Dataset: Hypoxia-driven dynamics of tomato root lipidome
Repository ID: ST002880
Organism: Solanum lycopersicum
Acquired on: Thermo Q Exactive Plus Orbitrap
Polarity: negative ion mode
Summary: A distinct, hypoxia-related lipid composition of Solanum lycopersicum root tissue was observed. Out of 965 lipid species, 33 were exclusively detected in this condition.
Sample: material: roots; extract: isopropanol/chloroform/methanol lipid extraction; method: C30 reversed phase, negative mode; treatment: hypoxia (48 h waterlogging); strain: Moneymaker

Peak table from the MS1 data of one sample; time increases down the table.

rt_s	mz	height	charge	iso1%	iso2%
1148	780.597	1.7e5	1	49	17
1149	826.588	1.0e5	1	61	26
1150	134.894	2.3e5	-	-	-
1150	112.945	1.4e5	-	-	-
1152	113.925	3.4e5	-	-	-
1152	113.023	2.0e5	-	-	-
1154	960.707	6.1e4	1	67	-
1155	112.980	1.8e5	-	-	-
1155	115.915	5.3e4	-	-	-
1155	797.580	3.2e5	-	-	-
1155	158.971	9.4e4	-	-	-
1156	842.671	6.5e4	1	46	-
1156	657.472	7.3e4	1	48	-
1157	100.924	2.2e5	-	-	-
1157	130.928	1.5e5	-	-	-
1157	699.589	7.7e4	-	-	-
1157	782.525	6.2e4	1	49	-
1157	134.893	3.8e5	-	-	-
1157	159.978	3.1e5	-	-	-
1157	117.918	2.4e5	-	-	-
1157	112.945	1.8e5	-	-	-
1157	798.582	1.1e5	-	-	-
1157	148.918	6.0e4	-	-	-
1157	158.910	5.7e4	-	-	-
1157	115.879	5.6e4	-	-	-
1160	113.925	3.7e5	-	-	-
1160	112.981	1.8e5	-	-	-
1160	143.070	6.0e4	-	-	-
1160	134.921	9.2e4	-	-	-
1161	112.980	1.9e5	-	-	-
1161	112.946	1.4e5	-	-	-
1161	113.024	1.2e5	-	-	-
1163	160.917	1.9e5	-	-	-
1163	115.915	5.3e4	-	-	-
1163	113.925	3.8e5	-	-	-
1163	133.922	3.1e5	-	-	-
1163	868.608	2.2e5	1	66	-
1163	130.928	1.4e5	-	-	-
1164	160.973	2.8e5	-	-	-
1164	956.666	1.3e5	1	56	22
1164	814.588	5.9e4	1	61	-
1165	112.945	1.6e5	-	-	-
1165	768.597	8.9e4	-	-	-
1165	115.924	5.5e4	-	-	-
1166	115.915	5.4e4	-	-	-
1167	112.946	1.6e5	-	-	-
1167	879.635	1.3e5	1	64	27
1167	405.337	5.4e4	-	-	-
1167	313.079	5.4e4	-	-	-
1168	239.059	7.7e4	-	-	-
1168	681.547	7.5e4	1	41	15
1168	165.040	5.7e4	-	-	-
1169	898.655	1.2e5	1	54	21
1170	113.024	1.6e5	-	-	-
1171	227.982	6.0e4	-	-	-
1172	780.598	1.8e5	1	51	14
1172	555.478	7.4e4	1	46	-
1173	113.925	3.0e5	-	-	-
1173	712.610	1.3e5	-	-	-
1173	826.587	1.2e5	1	47	23
1173	853.620	8.5e4	1	55	21
1173	115.915	5.3e4	-	-	-
1174	160.934	5.6e4	-	-	-
1175	112.980	2.2e5	-	-	-
1175	870.620	7.8e4	1	58	-
1175	713.613	5.7e4	-	-	-
1176	188.887	5.8e4	-	-	-
1178	857.611	3.1e5	1	30	-
1178	112.981	2.1e5	-	-	-
1178	112.946	2.0e5	-	-	-
1178	103.039	1.3e5	-	-	-
1178	112.981	1.6e5	-	-	-
1179	772.587	2.3e5	1	51	-
1179	127.039	5.4e4	-	-	-
1180	810.602	6.6e4	1	56	19
1181	113.022	1.5e5	-	-	-
1182	112.980	2.2e5	-	-	-
1183	257.908	8.7e4	-	-	-
1183	112.988	2.2e5	-	-	-
1183	112.991	5.4e4	-	-	-
1185	248.960	3.1e5	-	-	-
1185	146.922	1.1e5	-	-	-
1185	231.931	2.2e5	-	-	-
1185	180.972	9.2e4	-	-	-
1185	228.994	8.2e4	-	-	-
1185	299.919	5.7e4	-	-	-
1187	113.925	2.3e5	-	-	-
1188	527.447	1.7e5	1	43	-
1190	149.936	3.5e5	-	-	-
1190	162.892	1.2e5	1	17	-
1190	114.988	1.4e5	-	-	-
1190	271.016	1.4e5	-	-	-
1190	867.636	1.1e5	-	-	-
1190	159.893	7.5e4	-	-	-
1191	197.962	9.0e4	-	-	-
1192	100.925	1.8e5	-	-	-
1192	872.684	2.5e5	1	52	16
1192	940.671	5.6e4	1	53	24
1192	868.641	5.6e4	1	34	-
1193	113.925	3.2e5	-	-	-
1193	158.990	1.1e5	-	-	-
1193	101.940	7.6e4	-	-	-
1194	118.923	3.1e5	-	-	-
1194	113.023	2.1e5	-	-	-
1194	131.914	1.8e5	-	-	-
1194	228.905	7.7e4	-	-	-
1194	336.856	7.4e4	-	-	-
1194	101.923	6.4e4	-	-	-
1195	100.925	2.2e5	-	-	-
1195	146.921	1.4e5	-	-	-
1195	188.887	8.4e4	-	-	-
1195	113.021	6.6e4	-	-	-
1195	112.997	5.4e4	-	-	-
1195	130.928	1.3e5	-	-	-
1197	113.925	3.8e5	-	-	-
1197	160.892	9.0e4	-	-	-
1197	210.916	8.8e4	-	-	-
1197	158.967	5.9e4	-	-	-
1197	158.969	5.6e4	-	-	-
1197	115.960	5.4e4	-	-	-
1197	112.980	1.9e5	-	-	-
1197	160.917	1.6e5	-	-	-
1197	303.898	6.0e4	1	25	-
1197	259.901	5.7e4	-	-	-
1200	902.694	3.3e5	1	57	18
1200	764.603	2.0e5	1	51	16
1200	112.946	1.9e5	-	-	-
1200	970.681	6.6e4	1	52	19
1200	793.561	5.6e4	-	-	-
1201	112.946	2.0e5	-	-	-
1201	294.950	6.0e4	-	-	-
1201	112.980	2.0e5	-	-	-
1201	696.615	1.8e5	1	45	11
1201	824.618	5.2e4	1	47	-
1202	113.023	2.1e5	-	-	-
1202	159.039	5.3e4	-	-	-
1205	176.912	9.6e4	-	-	-
1206	113.024	1.4e5	-	-	-
1206	160.978	1.0e5	-	-	-
1206	117.924	7.4e4	-	-	-
1206	258.901	2.5e5	-	-	-
1206	136.890	1.0e5	-	-	-
1206	101.940	6.4e4	-	-	-
1207	160.973	2.6e5	-	-	-
1207	113.023	1.9e5	-	-	-
1207	200.858	9.4e4	-	-	-
1207	158.967	5.6e4	-	-	-
1208	134.893	3.4e5	-	-	-
1208	117.918	2.3e5	-	-	-
1208	218.877	1.3e5	-	-	-
1208	118.935	8.2e4	-	-	-
1208	115.915	5.6e4	-	-	-
1208	782.613	5.2e4	1	45	-
1208	100.925	2.0e5	-	-	-
1208	112.980	1.9e5	-	-	-
1209	113.024	2.1e5	-	-	-
1210	555.478	6.8e4	1	45	-
1211	821.631	3.3e5	1	51	18
1211	112.945	1.6e5	-	-	-
1211	938.656	1.2e5	1	55	18
1211	671.488	2.0e5	1	46	-
1211	974.722	6.5e4	1	57	-
1212	113.023	1.9e5	-	-	-
1212	984.645	6.6e4	1	82	35
1212	112.980	1.8e5	-	-	-
1212	103.039	1.2e5	-	-	-
1212	560.503	5.2e4	-	-	-
1214	752.603	9.3e4	1	48	19
1214	651.536	8.7e4	1	45	-
1216	113.022	1.3e5	-	-	-
1217	684.615	1.9e5	1	47	-
1217	129.054	9.2e4	-	-	-
1217	112.980	1.7e5	-	-	-
1220	113.023	1.9e5	-	-	-
1222	112.945	1.7e5	-	-	-
1223	113.022	8.5e4	-	-	-
1224	112.980	2.0e5	-	-	-
1225	113.925	2.7e5	-	-	-
1225	113.023	2.2e5	-	-	-
1226	810.593	3.0e5	1	66	25
1226	112.946	1.9e5	-	-	-
1227	134.893	3.0e5	-	-	-
1227	100.925	1.8e5	1	7	-
1227	136.890	1.1e5	-	-	-
1227	547.362	8.4e4	1	36	-
1227	903.698	6.7e4	-	-	-
1228	162.892	1.1e5	-	-	-
1228	303.899	7.0e4	-	-	-
1229	113.023	2.0e5	-	-	-
1229	112.944	1.2e5	-	-	-
1229	142.928	3.3e5	-	-	-
1229	258.901	2.5e5	-	-	-
1229	117.918	2.1e5	-	-	-
1229	146.921	1.4e5	-	-	-
1229	900.670	8.0e4	1	51	-
1229	259.901	7.1e4	-	-	-
1229	101.923	6.0e4	-	-	-
1229	102.931	5.4e4	-	-	-
1229	115.915	5.3e4	-	-	-
1230	113.925	3.2e5	-	-	-
1230	112.980	2.0e5	-	-	-
1230	190.888	9.4e4	-	-	-
1230	187.888	7.2e4	-	-	-
1230	334.855	5.3e4	-	-	-
1231	160.917	1.5e5	-	-	-
1231	213.910	1.4e5	1	20	-
1231	145.926	7.8e4	-	-	-
1232	118.923	3.4e5	-	-	-
1232	219.878	2.4e5	-	-	-
1232	224.880	1.5e5	-	-	-
1232	210.916	9.3e4	-	-	-
1232	184.889	8.3e4	-	-	-
1232	336.856	7.8e4	-	-	-
1232	146.927	7.6e4	-	-	-
1232	188.887	7.5e4	-	-	-
1233	222.878	3.6e5	-	-	-
1233	133.922	2.8e5	1	10	-
1233	220.877	2.4e5	-	-	-
1233	216.879	2.1e5	-	-	-
1233	221.878	1.5e5	-	-	-
1233	218.877	1.2e5	-	-	-
1233	902.695	1.1e5	-	-	-
1233	200.858	1.1e5	-	-	-
1233	160.892	8.5e4	-	-	-
1233	156.894	8.0e4	-	-	-
1233	134.921	7.8e4	-	-	-
1233	294.950	6.9e4	-	-	-
1233	100.945	5.9e4	-	-	-
1233	342.855	5.5e4	-	-	-
1233	199.850	5.5e4	-	-	-
1233	248.960	2.3e5	1	9	-
1233	159.893	6.7e4	-	-	-
1234	913.674	1.3e5	-	-	-
1234	271.016	1.3e5	-	-	-
1236	113.023	2.1e5	-	-	-
1236	112.946	1.5e5	-	-	-
1236	197.962	9.2e4	-	-	-
1237	912.670	1.9e5	-	-	-
1238	112.945	1.9e5	-	-	-
1238	113.022	1.6e5	-	-	-
1240	112.946	1.9e5	-	-	-
1242	149.936	3.5e5	-	-	-
1242	113.023	2.2e5	-	-	-
1242	117.918	1.8e5	-	-	-
1243	100.925	1.5e5	-	-	-
1243	743.616	6.2e4	1	50	-
1244	840.603	3.2e5	1	61	21
1244	680.618	6.9e4	-	-	-
1244	313.079	6.4e4	1	22	-
1244	239.059	1.2e5	-	-	-
1244	165.040	7.0e4	-	-	-
1244	212.849	5.5e4	-	-	-
1245	134.894	1.8e5	-	-	-
1247	146.922	1.1e5	-	-	-
1248	112.981	1.7e5	-	-	-
1249	149.936	3.1e5	-	-	-
1249	112.980	1.8e5	-	-	-
1249	158.990	1.1e5	-	-	-
1250	900.670	4.3e5	1	61	20
1251	113.023	1.9e5	-	-	-
1251	121.028	1.4e5	-	-	-
1253	127.039	5.3e4	-	-	-
1254	113.023	1.8e5	-	-	-
1254	884.686	1.4e5	1	46	-
1256	149.936	3.0e5	-	-	-
1257	843.636	1.1e5	1	62	-
1258	113.023	1.7e5	-	-	-
1262	855.636	2.9e5	1	54	14
1262	812.618	2.6e5	1	54	17
1262	698.631	7.6e4	1	51	19
1263	817.620	6.6e4	1	64	21
1264	113.023	1.9e5	-	-	-
1265	127.039	5.7e4	-	-	-
1266	112.980	1.8e5	-	-	-
1267	113.024	2.1e5	-	-	-
1268	113.925	2.6e5	-	-	-
1268	112.946	1.7e5	-	-	-
1268	127.039	5.3e4	-	-	-
1268	187.888	5.3e4	-	-	-
1269	220.877	2.1e5	-	-	-
1269	158.990	1.0e5	-	-	-
1269	146.927	6.1e4	-	-	-
1269	547.362	5.8e4	-	-	-
1270	778.618	1.0e5	1	55	16
1270	190.888	8.1e4	-	-	-
1270	160.892	6.8e4	-	-	-
1270	257.908	6.7e4	-	-	-
1270	336.856	6.7e4	-	-	-
1270	156.894	5.6e4	-	-	-
1270	112.980	2.2e5	-	-	-
1270	134.893	2.0e5	-	-	-
1270	112.945	1.9e5	-	-	-
1270	271.016	1.4e5	-	-	-
1270	710.631	1.1e5	1	44	-
1270	162.892	9.2e4	-	-	-
1270	136.890	7.3e4	-	-	-
1270	290.866	7.2e4	-	-	-
1271	113.925	2.6e5	-	-	-
1271	222.878	2.6e5	-	-	-
1271	258.901	1.9e5	-	-	-
1271	219.878	1.9e5	-	-	-
1271	221.878	1.3e5	-	-	-
1271	294.950	1.1e5	-	-	-
1271	182.988	1.1e5	-	-	-
1271	218.877	1.0e5	-	-	-
1271	685.503	7.1e4	1	53	-
1271	200.858	7.6e4	-	-	-
1271	550.403	7.1e4	-	-	-
1272	113.023	2.0e5	-	-	-
1272	224.880	1.1e5	-	-	-
1272	184.889	5.6e4	-	-	-
1273	213.910	1.4e5	-	-	-
1274	118.923	2.2e5	-	-	-
1274	112.946	1.8e5	-	-	-
1274	216.879	1.6e5	-	-	-
1274	197.962	1.3e5	-	-	-
1274	134.921	6.2e4	-	-	-
1274	117.924	5.6e4	-	-	-
1275	159.893	6.8e4	-	-	-
1275	188.887	5.5e4	-	-	-
1276	248.960	2.9e5	-	-	-
1276	889.674	1.0e5	1	34	-
1276	173.925	8.6e4	-	-	-
1279	888.670	1.6e5	-	-	-
1280	112.946	1.4e5	-	-	-
1280	112.980	1.7e5	-	-	-
1283	843.636	3.9e5	1	51	16
1283	146.922	1.3e5	-	-	-
1284	113.024	1.2e5	-	-	-
1284	815.627	6.6e4	-	-	-
1285	113.021	5.4e4	-	-	-
1286	740.642	1.4e5	-	-	-
1286	976.738	9.3e4	1	60	-
1288	808.629	1.1e5	1	48	-
1288	698.631	6.9e4	1	49	-
1288	741.645	6.7e4	1	35	-
1288	854.619	6.3e4	-	-	-
1290	113.023	2.2e5	-	-	-
1290	112.980	2.0e5	-	-	-
1290	112.944	1.5e5	-	-	-
1292	101.932	2.2e5	1	6	-
1292	213.910	1.4e5	1	14	-
1292	158.990	1.0e5	-	-	-
1292	145.926	7.8e4	-	-	-
1292	146.927	6.8e4	-	-	-
1292	336.856	5.6e4	-	-	-
1293	136.890	9.4e4	-	-	-
1293	134.893	3.3e5	-	-	-
1293	118.923	3.1e5	-	-	-
1293	134.921	7.1e4	-	-	-
1293	547.362	6.5e4	-	-	-
1294	258.901	2.0e5	-	-	-
1294	916.710	1.6e5	1	68	-
1294	200.858	7.6e4	-	-	-
1294	214.909	5.2e4	-	-	-
1294	113.925	3.5e5	-	-	-
1294	112.946	1.7e5	-	-	-
1294	160.917	1.6e5	-	-	-
1294	101.940	6.2e4	-	-	-
1294	184.889	6.2e4	-	-	-
1294	259.901	5.6e4	-	-	-
1294	810.556	5.4e4	1	51	-
1295	149.936	3.7e5	-	-	-
1295	142.928	2.9e5	-	-	-
1295	117.918	2.2e5	-	-	-
1295	131.914	1.5e5	-	-	-
1295	727.621	9.1e4	-	-	-
1295	210.916	8.2e4	-	-	-
1295	113.023	2.2e5	-	-	-
1295	146.921	1.2e5	1	10	-
1295	342.855	6.0e4	-	-	-
1296	664.623	6.0e4	-	-	-
1296	700.602	5.3e4	1	42	45
1297	134.921	8.1e4	-	-	-
1298	118.935	7.3e4	-	-	-
1299	112.980	1.8e5	-	-	-
1299	131.034	1.1e5	-	-	-
1299	117.924	6.2e4	-	-	-
1299	190.920	5.4e4	1	24	-
1300	112.946	1.8e5	-	-	-
1300	112.981	1.7e5	-	-	-
1300	121.028	1.5e5	-	-	-
1300	869.652	1.2e5	1	44	13
1300	147.920	8.9e4	-	-	-
1300	898.655	8.2e4	1	71	23
1302	728.643	6.1e4	1	42	-
1303	881.652	2.5e5	-	-	-
1304	228.905	1.1e5	-	-	-
1304	113.022	1.6e5	-	-	-
1304	882.655	1.4e5	1	37	-
1305	294.950	8.0e4	1	15	-
1306	113.925	2.4e5	-	-	-
1306	133.922	2.3e5	-	-	-
1308	112.981	1.5e5	-	-	-
1309	884.638	5.4e4	1	59	-
1311	800.618	3.2e5	1	53	14
1311	112.946	1.8e5	-	-	-
1311	808.629	8.4e4	1	58	16
1311	113.022	7.0e4	-	-	-
1312	112.980	1.8e5	-	-	-
